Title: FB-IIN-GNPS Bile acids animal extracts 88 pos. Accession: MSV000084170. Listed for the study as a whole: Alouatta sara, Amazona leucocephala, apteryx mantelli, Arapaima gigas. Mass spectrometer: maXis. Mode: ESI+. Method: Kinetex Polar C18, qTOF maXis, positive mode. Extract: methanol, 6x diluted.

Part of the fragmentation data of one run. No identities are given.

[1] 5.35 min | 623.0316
mz	Int.
393.9706	21
413.9766	14
415.9728	14
455.9880	19
475.9939	20
477.9887	42
540.0062	98
541.0065	13
558.0164	38
623.0316	100

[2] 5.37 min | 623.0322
mz	Int.
331.9534	13
393.9708	22
413.9775	12
415.9727	14
455.9875	21
475.9931	21
477.9895	39
540.0060	94
558.0162	30
623.0318	100

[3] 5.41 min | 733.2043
mz	Int.
256.0043	54
258.0024	18
392.1364	14
404.1367	22
422.1460	52
448.1991	61
460.2000	8
478.2082	87
479.2101	21
733.2040	100

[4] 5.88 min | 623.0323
mz	Int.
331.9535	12
393.9698	20
413.9773	15
415.9719	12
455.9877	20
475.9926	22
477.9893	39
540.0050	99
558.0166	31
623.0312	100

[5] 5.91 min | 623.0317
mz	Int.
393.9706	23
413.9782	13
415.9730	14
455.9870	20
475.9946	22
477.9896	39
540.0062	100
541.0087	13
558.0168	33
623.0314	94

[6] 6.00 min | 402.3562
mz	Int.
117.9589	6
133.9686	27
151.9799	17
209.0379	5
212.9175	7
270.9106	7
283.2635	100
284.2659	17

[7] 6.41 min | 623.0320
mz	Int.
331.9533	12
393.9713	25
413.9762	15
415.9731	13
455.9876	21
475.9934	23
477.9890	41
540.0056	100
558.0166	37
623.0315	90

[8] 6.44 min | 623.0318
mz	Int.
331.9538	12
393.9709	22
413.9773	17
455.9882	18
475.9930	23
477.9896	39
540.0059	100
541.0074	13
558.0180	30
623.0317	91

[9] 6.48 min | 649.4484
mz	Int.
140.0717	3
175.1483	3
184.0708	10
247.2589	3
649.4504	100

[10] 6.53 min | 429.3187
mz	Int.
186.9673	1
236.9977	1
261.1315	2
289.9029	1
311.2961	13
312.2998	2
324.3235	5
325.3276	4
415.1037	1
429.3185	100

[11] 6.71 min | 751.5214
mz	Int.
133.0849	2
148.0712	1
184.0737	8
436.1679	1
740.6761	1
751.5189	100

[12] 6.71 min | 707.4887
mz	Int.
137.0495	1
177.1118	1
184.0728	12
185.0832	1
195.0987	1
378.8661	1
602.0244	1
603.0385	2
707.4908	100

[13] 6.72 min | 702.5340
mz	Int.
133.0863	80
177.1120	49
184.0750	100
185.0764	10
221.1386	11
239.1556	9
503.3107	10
504.3165	11
644.0134	23
702.5345	10

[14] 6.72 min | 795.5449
mz	Int.
184.0748	14
613.4578	5
795.5477	100

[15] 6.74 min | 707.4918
mz	Int.
163.1126	1
178.1129	1
184.0727	9
222.1386	1
322.2345	1
403.2104	1
645.0247	1
707.4907	100

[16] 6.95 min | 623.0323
mz	Int.
331.9524	12
393.9707	23
413.9781	15
415.9742	15
455.9870	21
475.9947	25
477.9895	37
540.0061	100
558.0153	32
623.0313	94

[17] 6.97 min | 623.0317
mz	Int.
331.9534	13
393.9701	22
413.9765	16
415.9729	15
455.9874	18
475.9930	21
477.9877	38
540.0057	100
558.0149	32
623.0318	92

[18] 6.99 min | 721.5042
mz	Int.
161.0934	2
184.0719	13
721.5067	100

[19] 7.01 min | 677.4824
mz	Int.
107.1178	1
177.1057	1
184.0748	3
623.4431	1
677.4822	100

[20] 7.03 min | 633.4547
mz	Int.
184.0707	1
201.0136	1
437.2246	1
633.4537	100

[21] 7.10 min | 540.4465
mz	Int.
133.0844	100
177.1135	46
239.1501	18
256.2672	12
283.1741	16
284.1748	7
284.2945	7
311.2915	14
327.2019	58
328.2188	10

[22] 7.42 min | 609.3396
mz	Int.
184.0718	8
187.0660	5
197.0860	5
283.2832	6
327.1704	5
329.1759	5
331.2161	6
347.1840	11
365.1918	6
609.3392	100

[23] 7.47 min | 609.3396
mz	Int.
184.0731	5
310.1561	4
609.3376	100

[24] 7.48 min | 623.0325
mz	Int.
331.9532	12
393.9697	25
413.9773	16
415.9719	13
455.9868	22
475.9932	24
477.9888	42
540.0059	100
558.0177	33
623.0314	93

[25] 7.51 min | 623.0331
mz	Int.
393.9698	23
413.9785	12
415.9734	13
455.9877	20
475.9932	27
477.9893	41
540.0060	100
541.0064	13
558.0171	32
623.0325	89

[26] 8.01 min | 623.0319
mz	Int.
331.9546	12
393.9712	22
413.9777	12
415.9721	14
455.9868	22
475.9943	23
477.9902	35
540.0060	100
558.0168	33
623.0311	94

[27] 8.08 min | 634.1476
mz	Int.
189.0736	10
220.1431	9
299.0659	14
300.0621	11
356.0679	13
357.0720	15
358.0640	9
361.0212	12
632.4030	9
634.1530	100

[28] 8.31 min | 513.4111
mz	Int.
230.2455	5
256.2622	21
283.2682	21
513.4131	100

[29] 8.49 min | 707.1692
mz	Int.
184.0737	35
223.0603	15
287.0084	10
299.0678	13
301.0570	12
355.0701	19
356.0736	11
357.0705	18
429.0900	10
707.1704	100

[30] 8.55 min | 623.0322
mz	Int.
393.9710	20
413.9761	16
415.9731	14
455.9856	22
475.9949	23
477.9892	39
540.0063	98
541.0068	13
558.0172	32
623.0314	100

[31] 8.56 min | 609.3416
mz	Int.
95.0854	6
283.2567	5
310.3233	4
607.4973	4
609.3377	100

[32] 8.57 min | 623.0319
mz	Int.
331.9540	14
393.9712	24
413.9778	13
415.9745	14
455.9886	17
475.9943	19
477.9901	38
540.0065	100
558.0156	31
623.0326	98

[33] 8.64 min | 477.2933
mz	Int.
147.1202	6
253.0426	100
254.0457	5
271.0493	10
309.1049	39
310.1111	13
327.1083	5
363.1778	6
365.1703	28
366.1729	5

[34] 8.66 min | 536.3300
mz	Int.
253.0397	44
254.0408	9
281.2929	9
282.2796	100
283.2811	11
299.3066	24
309.1062	39
310.1057	12
365.1700	55
421.2256	9

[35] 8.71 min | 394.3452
mz	Int.
134.0984	7
135.0956	6
143.0812	5
149.0274	9
184.0745	8
189.1584	6
322.2565	12
323.2587	6
361.2880	5
394.3481	100

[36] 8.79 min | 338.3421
mz	Int.
97.0976	55
111.0788	64
111.1166	86
114.0915	71
195.1733	79
198.1857	63
245.2251	60
296.3297	67
321.3109	96
322.3173	100

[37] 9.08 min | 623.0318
mz	Int.
393.9713	21
413.9776	13
415.9726	14
455.9862	21
475.9932	21
477.9884	40
540.0060	100
541.0089	11
558.0158	34
623.0324	95

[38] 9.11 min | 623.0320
mz	Int.
393.9700	22
413.9765	13
415.9735	12
455.9889	19
475.9922	23
477.9900	35
540.0061	100
541.0098	11
558.0151	33
623.0320	92

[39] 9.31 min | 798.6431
mz	Int.
252.2685	8
264.2690	100
265.2698	23
282.2815	8
560.4959	9
588.5685	9
600.5706	17
601.5787	12
618.5782	11
722.5631	8

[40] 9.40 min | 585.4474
mz	Int.
264.2803	4
280.2635	9
281.2644	5
282.2878	5
333.1673	10
474.3081	7
558.0208	20
583.4340	9
583.4952	14
585.4470	100

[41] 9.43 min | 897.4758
mz	Int.
107.0507	32
149.0597	14
163.1128	27
415.1772	22
563.2265	100
564.2340	31
619.2914	72
620.2938	25
675.3491	38
676.3692	23

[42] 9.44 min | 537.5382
mz	Int.
254.2501	4
264.2695	8
281.2943	18
282.2783	100
283.2857	16
299.3089	12
300.3119	4

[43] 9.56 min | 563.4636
mz	Int.
153.0533	11
191.1062	9
207.1027	10
209.1168	100
210.1211	12
237.1121	42
238.1169	11
282.2793	39
310.3113	24
311.3079	8

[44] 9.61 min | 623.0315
mz	Int.
393.9706	23
413.9757	16
415.9730	15
455.9869	22
475.9951	25
477.9892	42
540.0054	100
541.0095	12
558.0162	33
623.0323	94

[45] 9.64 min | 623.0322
mz	Int.
393.9699	23
413.9759	15
415.9708	13
455.9864	20
475.9931	23
477.9889	33
540.0056	98
541.0075	12
558.0167	34
623.0319	100

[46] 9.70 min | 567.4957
mz	Int.
281.2931	7
282.2803	88
283.2863	10
299.3079	5
309.3226	16
310.3109	70
311.3154	25
327.3282	5
380.3862	4
567.4944	100

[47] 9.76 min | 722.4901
mz	Int.
439.2027	17
495.2651	90
496.2689	26
551.3282	100
552.3317	35
607.3904	81
608.3936	32
663.4522	43
664.4558	19
685.4357	24

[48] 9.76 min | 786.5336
mz	Int.
124.0871	100
125.0838	14
495.2651	41
496.2682	11
551.3289	43
552.3314	13
607.3927	43
608.3942	16
663.4544	24
664.4567	12

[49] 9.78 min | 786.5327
mz	Int.
123.0943	9
124.0870	100
125.0843	26
184.0750	10
495.2652	31
551.3282	43
552.3305	17
607.3865	32
608.3989	11
663.4527	20

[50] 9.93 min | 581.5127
mz	Int.
123.0813	3
132.1023	3
149.1339	2
197.1886	3
269.1461	3
282.2809	3
307.3235	3
310.3038	3
579.5135	4
581.5129	100

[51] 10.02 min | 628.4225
mz	Int.
249.0762	21
311.0786	29
529.3259	17
530.3239	48
531.3167	15
572.3728	100
573.3708	46
574.3606	19
585.3752	16
588.4001	21

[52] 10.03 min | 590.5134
mz	Int.
107.0498	100
108.0534	10
149.0599	99
150.0635	12
163.1114	48
167.0715	12
205.1214	16
219.1733	14
310.3134	9
420.3543	5

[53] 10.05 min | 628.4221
mz	Int.
265.0734	16
530.3280	19
571.3728	17
572.3726	100
573.3729	27
574.3724	33
587.3928	23
588.4008	40
625.5334	22
626.5404	20

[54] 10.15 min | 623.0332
mz	Int.
393.9715	23
413.9784	15
415.9719	13
455.9870	22
475.9927	22
477.9886	34
540.0065	100
541.0103	13
558.0165	33
623.0325	92

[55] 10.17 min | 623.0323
mz	Int.
393.9694	22
413.9752	14
415.9732	13
455.9861	23
475.9934	25
477.9908	43
540.0069	100
541.0085	11
558.0173	32
623.0320	97

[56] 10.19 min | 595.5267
mz	Int.
168.0588	7
235.1001	6
239.0492	6
309.3253	14
310.3062	27
311.3290	6
327.3334	9
593.4078	8
593.5128	24
595.5275	100

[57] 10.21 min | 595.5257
mz	Int.
111.1158	6
117.9587	6
227.0933	5
309.3217	9
310.3081	20
311.3140	7
327.3377	7
579.4410	7
593.5063	11
595.5272	100

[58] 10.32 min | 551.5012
mz	Int.
109.0999	4
135.9654	5
201.0872	4
264.1346	5
310.3195	4
355.2903	4
383.1669	4
467.0605	4
548.6215	5
551.5015	100

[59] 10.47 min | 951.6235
mz	Int.
317.1570	14
318.1596	18
319.1543	6
373.2140	12
374.2159	11
430.2857	4
951.6221	100

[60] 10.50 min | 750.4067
mz	Int.
653.3213	4
709.3785	100
710.3827	50
711.3821	45
712.3979	11
750.4038	6

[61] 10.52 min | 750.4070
mz	Int.
709.3801	100
710.3843	43
711.3803	52
712.3855	15

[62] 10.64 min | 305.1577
mz	Int.
161.0677	7
212.2364	7
235.0781	5
249.1127	6
305.1545	100

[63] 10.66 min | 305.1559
mz	Int.
116.9704	6
160.0883	5
212.2394	9
212.9063	5
235.9147	6
268.3362	5
305.1561	100

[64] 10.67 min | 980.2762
mz	Int.
167.0549	58
225.0436	31
239.0945	95
299.0631	100
300.0605	29
355.0688	77
359.0302	69
415.0360	38
429.0856	62
503.1039	32

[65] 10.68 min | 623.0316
mz	Int.
331.9540	13
393.9706	24
413.9751	26
415.9769	17
455.9892	25
475.9970	22
477.9921	60
540.0059	100
558.0185	40
623.0302	100

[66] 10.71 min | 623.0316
mz	Int.
393.9713	28
413.9791	19
415.9734	13
455.9851	22
475.9940	21
477.9881	37
540.0069	100
541.0140	12
558.0158	31
623.0336	81

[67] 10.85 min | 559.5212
mz	Int.
175.0326	5
215.1923	4
382.6600	4
557.4212	7
559.5187	100

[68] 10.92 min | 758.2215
mz	Int.
167.0552	71
225.0436	43
239.0952	86
281.0510	25
299.0617	100
300.0682	26
355.0681	28
359.0301	89
360.0275	26
415.0356	36

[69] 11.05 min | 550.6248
mz	Int.
116.9938	4
135.9774	4
298.3450	4
315.1802	5
371.2007	4
428.3263	4
491.2401	4
550.6285	100

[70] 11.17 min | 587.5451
mz	Int.
133.9758	6
240.9733	5
529.4698	4
587.5502	100

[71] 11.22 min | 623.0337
mz	Int.
331.9500	15
393.9726	31
413.9811	18
415.9714	14
475.9940	21
477.9896	47
540.0034	100
541.0093	17
558.0164	30
623.0305	95

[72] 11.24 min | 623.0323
mz	Int.
331.9531	17
393.9743	29
415.9730	29
455.9923	15
475.9939	22
477.9903	30
540.0038	100
541.0032	19
558.0143	39
623.0334	79

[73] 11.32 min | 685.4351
mz	Int.
158.9642	6
284.9990	5
289.1114	5
290.0995	5
437.2242	6
467.0382	5
619.5348	6
683.4355	9
683.6231	8
685.4377	100

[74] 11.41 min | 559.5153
mz	Int.
123.0415	6
133.9731	7
192.0271	6
198.0291	6
226.9447	6
361.3132	6
557.4317	11
559.5168	100

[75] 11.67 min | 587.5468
mz	Int.
258.9572	5
317.1865	5
349.1884	5
519.2572	6
585.4812	6
587.5458	100

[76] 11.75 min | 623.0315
mz	Int.
289.9397	9
331.9545	12
351.9608	17
393.9676	17
415.9795	11
475.9933	17
477.9911	25
540.0079	100
558.0139	18
623.0329	78

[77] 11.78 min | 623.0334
mz	Int.
393.9695	37
413.9773	38
414.9698	18
455.9895	28
475.9934	48
477.9896	35
540.0079	100
558.0170	29
621.4193	19
623.0369	99

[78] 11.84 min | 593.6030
mz	Int.
115.9634	6
135.9702	6
309.3242	26
310.3099	100
311.3177	15
312.3066	6
312.3301	8
327.3358	34
365.2610	5
385.9759	6

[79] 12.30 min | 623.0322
mz	Int.
331.9545	16
393.9694	23
413.9747	14
455.9841	27
475.9930	22
477.9901	40
540.0055	93
541.0117	15
558.0140	37
623.0316	100

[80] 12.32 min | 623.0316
mz	Int.
331.9515	11
393.9720	17
413.9789	12
455.9878	17
475.9978	22
477.9900	36
540.0068	100
541.0099	13
558.0182	33
623.0317	94

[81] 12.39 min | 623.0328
mz	Int.
393.9700	19
413.9774	15
415.9729	12
455.9874	24
475.9922	24
477.9878	39
540.0056	98
541.0080	11
558.0175	31
623.0325	100

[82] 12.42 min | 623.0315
mz	Int.
331.9545	15
393.9688	20
413.9756	14
415.9728	14
455.9890	16
475.9938	21
477.9889	38
540.0054	100
558.0175	31
623.0325	96

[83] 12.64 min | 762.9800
mz	Int.
477.9857	21
540.0049	32
602.0202	53
622.0244	26
677.9645	97
695.9729	100
696.9755	30
721.9529	42
722.9597	26
739.9625	69

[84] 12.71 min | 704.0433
mz	Int.
250.9408	17
308.9344	6
391.3346	6
577.2952	6
602.0238	22
622.0318	14
623.0526	8
644.0128	100
645.0117	26
654.1092	6

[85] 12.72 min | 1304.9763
mz	Int.
266.9153	6
622.0314	33
683.9523	13
685.9525	6
701.9630	100
702.9548	14
703.9615	45
704.9576	8
724.9702	8
1304.9760	29

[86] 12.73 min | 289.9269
mz	Int.
172.8619	20
174.9013	19
180.8867	11
197.8894	14
198.8959	17
210.9250	23
215.9037	16
219.8714	11
226.8950	100
228.9285	12

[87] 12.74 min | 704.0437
mz	Int.
204.9203	5
220.9468	5
415.8379	5
544.2280	6
602.0250	22
622.0234	16
623.0240	5
644.0101	100
645.0155	22
679.9898	6

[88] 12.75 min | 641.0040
mz	Int.
455.9968	9
512.2382	10
540.0004	10
555.9791	10
561.6394	8
582.0328	9
602.0234	100
603.0192	13
622.0279	13
641.0066	10

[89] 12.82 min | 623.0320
mz	Int.
393.9708	20
413.9767	15
415.9718	14
455.9870	21
475.9926	21
477.9894	37
540.0061	100
541.0072	12
558.0157	34
623.0316	90

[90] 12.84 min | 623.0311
mz	Int.
331.9529	12
393.9708	21
413.9760	14
415.9721	15
455.9878	21
475.9926	22
477.9889	41
540.0063	100
558.0160	32
623.0315	98

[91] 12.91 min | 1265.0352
mz	Int.
622.0245	13
644.0119	100
645.0142	17

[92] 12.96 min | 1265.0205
mz	Int.
622.0312	18
623.0236	6
644.0081	100
645.0167	11

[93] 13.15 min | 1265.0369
mz	Int.
600.7057	4
622.0366	13
623.0402	6
636.2863	5
644.0136	100
644.0972	4
645.0062	14
785.0762	5
808.5361	4

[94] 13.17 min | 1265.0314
mz	Int.
622.0287	11
644.0140	100
645.0032	11

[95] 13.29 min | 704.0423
mz	Int.
304.8986	5
582.0458	6
602.0187	17
622.0267	12
644.0130	100
645.0232	13
685.9639	11

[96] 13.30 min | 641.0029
mz	Int.
582.0044	16
602.0262	100
622.0210	20
640.9946	35

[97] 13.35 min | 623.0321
mz	Int.
393.9706	21
413.9768	12
415.9739	17
455.9873	19
475.9933	24
477.9892	39
540.0062	100
541.0077	11
558.0164	32
623.0324	100

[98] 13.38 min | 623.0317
mz	Int.
331.9548	13
393.9716	23
413.9779	15
415.9735	12
455.9874	21
475.9940	20
477.9893	38
540.0062	100
558.0165	33
623.0319	96

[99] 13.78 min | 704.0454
mz	Int.
413.8768	4
602.0221	13
622.0322	5
644.0114	100
645.0160	14

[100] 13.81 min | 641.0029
mz	Int.
454.9431	13
602.0240	100
603.0294	51
640.9998	20

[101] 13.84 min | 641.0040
mz	Int.
290.9729	7
432.2096	8
540.0045	19
602.0214	100
603.0285	7
604.0328	11
641.0032	18

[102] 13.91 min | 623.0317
mz	Int.
393.9707	22
413.9765	15
415.9730	15
455.9866	20
475.9935	24
477.9895	39
540.0063	100
541.0080	12
558.0170	31
623.0330	91
